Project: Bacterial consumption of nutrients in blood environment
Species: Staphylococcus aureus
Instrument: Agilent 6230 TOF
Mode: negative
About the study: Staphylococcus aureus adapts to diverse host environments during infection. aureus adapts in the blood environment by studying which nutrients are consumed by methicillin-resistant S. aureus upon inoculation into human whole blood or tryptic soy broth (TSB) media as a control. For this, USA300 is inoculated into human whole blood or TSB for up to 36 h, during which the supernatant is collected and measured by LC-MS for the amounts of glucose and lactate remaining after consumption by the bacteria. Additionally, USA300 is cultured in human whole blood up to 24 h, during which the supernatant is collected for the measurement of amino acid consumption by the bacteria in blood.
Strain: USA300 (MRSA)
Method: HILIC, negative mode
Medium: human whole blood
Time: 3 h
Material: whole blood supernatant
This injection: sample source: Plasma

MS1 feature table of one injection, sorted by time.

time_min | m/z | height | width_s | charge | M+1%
0.87 | 700.281 | 1.3e4 | 11 | - | -
0.89 | 476.139 | 1.3e4 | 12 | - | -
0.89 | 270.745 | 1.1e4 | 11 | - | -
0.89 | 555.163 | 8.7e3 | 10 | - | -
0.89 | 531.167 | 7.7e3 | 12 | - | -
0.90 | 290.911 | 3.3e4 | 10 | - | -
0.90 | 288.914 | 3.2e4 | 12 | - | -
0.90 | 384.065 | 2.1e4 | 9 | - | -
0.90 | 440.018 | 2.0e4 | 4 | - | -
0.90 | 382.068 | 1.8e4 | 10 | - | -
0.90 | 94.924 | 1.4e4 | 8 | - | -
0.90 | 252.883 | 1.4e4 | 6 | - | -
0.90 | 675.197 | 1.1e4 | 15 | - | -
0.90 | 421.078 | 1.1e4 | 7 | - | -
0.90 | 198.814 | 8.3e3 | 6 | - | -
0.90 | 342.038 | 7.9e3 | 10 | - | -
0.90 | 303.760 | 7.7e3 | 7 | - | -
0.90 | 299.768 | 7.4e3 | 5 | - | -
0.90 | 738.256 | 7.2e3 | 8 | - | -
0.90 | 549.188 | 6.6e3 | 13 | - | -
0.92 | 539.256 | 2.3e4 | 8 | 1 | 49
0.92 | 92.927 | 1.6e4 | 9 | - | -
0.92 | 800.244 | 1.2e4 | 16 | 1 | 54
0.95 | 783.505 | 3.6e4 | 4 | - | -
0.95 | 727.441 | 2.3e4 | 4 | - | -
0.97 | 669.380 | 3.3e4 | 9 | 1 | 47
0.97 | 207.810 | 3.1e4 | 5 | - | -
0.97 | 617.460 | 3.1e4 | 9 | 1 | 47
0.97 | 697.393 | 2.7e4 | 8 | - | -
0.97 | 211.801 | 2.7e4 | 6 | - | -
0.97 | 583.404 | 2.3e4 | 9 | - | -
0.97 | 84.950 | 2.2e4 | 11 | - | -
0.97 | 699.402 | 2.1e4 | 8 | - | -
0.97 | 213.785 | 1.7e4 | 13 | - | -
0.99 | 627.354 | 3.8e4 | 8 | 1 | 44
0.99 | 523.304 | 3.8e4 | 8 | - | -
0.99 | 550.297 | 3.8e4 | 8 | - | -
0.99 | 495.394 | 3.7e4 | 10 | - | -
0.99 | 497.317 | 3.7e4 | 7 | - | -
0.99 | 635.375 | 3.7e4 | 10 | - | -
0.99 | 549.444 | 3.6e4 | 10 | - | -
0.99 | 581.314 | 3.6e4 | 9 | - | -
0.99 | 559.393 | 3.5e4 | 8 | - | -
0.99 | 553.285 | 3.4e4 | 8 | - | -
0.99 | 569.470 | 3.3e4 | 8 | - | -
0.99 | 641.384 | 3.3e4 | 12 | - | -
0.99 | 547.425 | 3.2e4 | 9 | - | -
0.99 | 577.391 | 3.2e4 | 9 | - | -
0.99 | 515.366 | 3.2e4 | 9 | - | -
0.99 | 691.407 | 3.1e4 | 9 | - | -
0.99 | 545.408 | 3.1e4 | 9 | - | -
0.99 | 459.323 | 3.0e4 | 8 | - | -
0.99 | 613.328 | 3.0e4 | 11 | - | -
0.99 | 198.960 | 2.9e4 | 8 | - | -
0.99 | 587.428 | 2.9e4 | 8 | - | -
0.99 | 523.425 | 2.8e4 | 7 | - | -
0.99 | 563.421 | 2.8e4 | 8 | - | -
0.99 | 429.266 | 2.8e4 | 8 | - | -
0.99 | 643.362 | 2.7e4 | 8 | - | -
0.99 | 689.397 | 2.7e4 | 9 | - | -
0.99 | 585.419 | 2.7e4 | 9 | - | -
0.99 | 551.457 | 2.7e4 | 10 | - | -
0.99 | 391.280 | 2.7e4 | 8 | - | -
0.99 | 257.941 | 2.6e4 | 7 | - | -
0.99 | 627.424 | 2.6e4 | 8 | - | -
0.99 | 520.269 | 2.6e4 | 5 | - | -
0.99 | 558.423 | 2.5e4 | 7 | - | -
0.99 | 625.368 | 2.4e4 | 7 | - | -
0.99 | 561.405 | 2.4e4 | 9 | - | -
0.99 | 170.942 | 2.3e4 | 9 | - | -
0.99 | 469.324 | 2.3e4 | 8 | - | -
0.99 | 425.239 | 2.2e4 | 7 | - | -
0.99 | 581.409 | 2.1e4 | 6 | - | -
0.99 | 612.438 | 2.0e4 | 8 | - | -
0.99 | 236.888 | 1.9e4 | 6 | - | -
0.99 | 693.410 | 1.9e4 | 7 | - | -
0.99 | 534.275 | 1.9e4 | 6 | - | -
0.99 | 469.193 | 1.9e4 | 5 | - | -
0.99 | 687.386 | 1.9e4 | 8 | - | -
0.99 | 602.415 | 1.8e4 | 6 | - | -
0.99 | 508.328 | 1.8e4 | 6 | - | -
0.99 | 695.389 | 1.8e4 | 7 | - | -
0.99 | 663.398 | 1.7e4 | 5 | - | -
0.99 | 498.311 | 1.6e4 | 6 | - | -
0.99 | 667.381 | 1.5e4 | 5 | - | -
0.99 | 665.390 | 1.3e4 | 5 | - | -
0.99 | 273.001 | 1.2e4 | 4 | - | -
1.00 | 447.192 | 3.5e4 | 6 | - | -
1.00 | 200.959 | 3.4e4 | 8 | - | -
1.00 | 238.884 | 3.3e4 | 8 | - | -
1.00 | 559.461 | 3.1e4 | 10 | - | -
1.00 | 603.422 | 3.0e4 | 7 | - | -
1.00 | 243.909 | 2.7e4 | 7 | - | -
1.00 | 257.731 | 2.7e4 | 10 | - | -
1.00 | 399.221 | 2.7e4 | 6 | - | -
1.00 | 194.932 | 2.5e4 | 9 | - | -
1.00 | 551.322 | 2.5e4 | 6 | - | -
1.00 | 562.280 | 2.4e4 | 8 | - | -
1.00 | 259.729 | 2.3e4 | 11 | - | -
1.00 | 208.786 | 2.1e4 | 10 | - | -
1.00 | 240.882 | 2.1e4 | 6 | - | -
1.00 | 174.899 | 2.0e4 | 5 | - | -
1.00 | 252.734 | 1.8e4 | 8 | - | -
1.00 | 283.922 | 1.7e4 | 6 | - | -
1.02 | 204.789 | 3.3e4 | 11 | - | -
1.02 | 241.910 | 3.2e4 | 7 | - | -
1.02 | 250.737 | 2.5e4 | 15 | - | -
1.02 | 176.040 | 1.9e4 | 7 | - | -
1.04 | 276.035 | 2.5e4 | 6 | - | -
1.04 | 226.759 | 1.8e4 | 22 | - | -
1.05 | 136.938 | 3.7e4 | 7 | - | -
1.05 | 437.326 | 2.5e4 | 7 | - | -
1.05 | 439.339 | 2.5e4 | 8 | - | -
1.05 | 130.053 | 1.7e4 | 7 | - | -
1.05 | 405.143 | 1.4e4 | 5 | - | -
1.07 | 343.147 | 3.6e4 | 6 | - | -
1.07 | 262.974 | 2.9e4 | 4 | - | -
1.07 | 579.490 | 2.8e4 | 11 | - | -
1.07 | 353.145 | 2.7e4 | 5 | - | -
1.07 | 302.020 | 2.5e4 | 7 | - | -
1.07 | 335.225 | 2.1e4 | 4 | - | -
1.07 | 435.178 | 1.5e4 | 5 | - | -
1.09 | 349.065 | 2.1e4 | 8 | - | -
1.10 | 355.064 | 1.7e4 | 4 | - | -
1.12 | 335.002 | 3.5e4 | 7 | - | -
1.12 | 196.945 | 3.5e4 | 4 | - | -
1.12 | 355.950 | 2.9e4 | 3 | - | -
1.12 | 182.927 | 2.6e4 | 4 | - | -
1.12 | 270.736 | 2.0e4 | 18 | - | -
1.12 | 274.068 | 1.7e4 | 11 | - | -
1.14 | 236.092 | 2.6e4 | 7 | - | -
1.14 | 383.218 | 2.3e4 | 6 | - | -
1.15 | 284.962 | 2.7e4 | 4 | - | -
1.15 | 234.035 | 1.9e4 | 6 | - | -
1.15 | 158.079 | 1.2e4 | 10 | - | -
1.15 | 294.079 | 1.1e4 | 7 | - | -
1.15 | 517.202 | 9.1e3 | 6 | - | -
1.15 | 172.022 | 6.9e3 | 6 | - | -
1.17 | 433.232 | 3.5e4 | 12 | - | -
1.17 | 484.281 | 2.6e4 | 5 | - | -
1.17 | 214.938 | 2.5e4 | 4 | - | -
1.17 | 445.188 | 2.2e4 | 8 | - | -
1.17 | 406.034 | 2.2e4 | 10 | - | -
1.17 | 594.326 | 1.8e4 | 4 | - | -
1.17 | 381.020 | 1.8e4 | 6 | - | -
1.17 | 635.012 | 1.6e4 | 8 | - | -
1.17 | 534.073 | 1.3e4 | 8 | - | -
1.17 | 641.019 | 1.3e4 | 8 | - | -
1.17 | 151.034 | 1.2e4 | 7 | - | -
1.17 | 662.312 | 1.2e4 | 8 | - | -
1.17 | 249.963 | 1.2e4 | 23 | - | -
1.17 | 409.233 | 1.1e4 | 10 | - | -
1.17 | 431.173 | 1.1e4 | 8 | - | -
1.17 | 432.984 | 1.0e4 | 8 | - | -
1.17 | 111.858 | 7.5e3 | 9 | - | -
1.19 | 291.037 | 3.8e4 | 4 | - | -
1.19 | 180.991 | 3.2e4 | 10 | - | -
1.19 | 1066.013 | 3.2e4 | 9 | 1 | 28
1.19 | 498.289 | 3.0e4 | 5 | - | -
1.19 | 71.013 | 3.0e4 | 12 | - | -
1.19 | 138.969 | 2.9e4 | 11 | - | -
1.19 | 264.740 | 2.4e4 | 17 | - | -
1.19 | 253.076 | 1.6e4 | 7 | - | -
1.19 | 317.116 | 1.6e4 | 5 | - | -
1.19 | 293.049 | 1.4e4 | 9 | - | -
1.19 | 250.976 | 1.3e4 | 15 | - | -
1.19 | 360.046 | 1.0e4 | 6 | - | -
1.19 | 260.105 | 9.3e3 | 8 | - | -
1.19 | 430.987 | 8.3e3 | 9 | - | -
1.19 | 449.140 | 7.7e3 | 7 | - | -
1.20 | 153.025 | 3.4e4 | 6 | - | -
1.20 | 299.958 | 3.2e4 | 7 | - | -
1.20 | 270.953 | 3.0e4 | 8 | - | -
1.20 | 272.945 | 2.7e4 | 5 | - | -
1.20 | 307.852 | 2.3e4 | 9 | - | -
1.20 | 305.854 | 2.1e4 | 9 | - | -
1.20 | 246.055 | 2.1e4 | 8 | - | -
1.20 | 138.861 | 2.1e4 | 10 | - | -
1.20 | 194.044 | 1.9e4 | 6 | - | -
1.20 | 240.071 | 1.7e4 | 9 | - | -
1.20 | 57.034 | 1.7e4 | 11 | - | -
1.20 | 355.072 | 1.2e4 | 5 | - | -
1.20 | 438.116 | 1.1e4 | 10 | - | -
1.20 | 220.050 | 9.4e3 | 4 | - | -
1.22 | 339.058 | 3.2e4 | 10 | - | -
1.22 | 283.064 | 2.5e4 | 12 | - | -
1.22 | 162.975 | 2.2e4 | 7 | - | -
1.22 | 144.024 | 2.1e4 | 9 | - | -
1.22 | 251.862 | 1.8e4 | 6 | - | -
1.22 | 249.865 | 1.8e4 | 6 | - | -
1.22 | 251.045 | 1.6e4 | 11 | - | -
1.22 | 293.056 | 1.4e4 | 14 | - | -
1.22 | 257.817 | 1.1e4 | 15 | - | -
1.22 | 333.122 | 1.1e4 | 10 | - | -
1.22 | 287.095 | 9.8e3 | 6 | - | -
1.22 | 349.050 | 9.5e3 | 11 | - | -
1.24 | 239.078 | 2.8e4 | 9 | - | -
1.24 | 212.027 | 2.5e4 | 6 | - | -
1.24 | 347.029 | 2.2e4 | 8 | - | -
1.24 | 319.052 | 2.0e4 | 9 | - | -
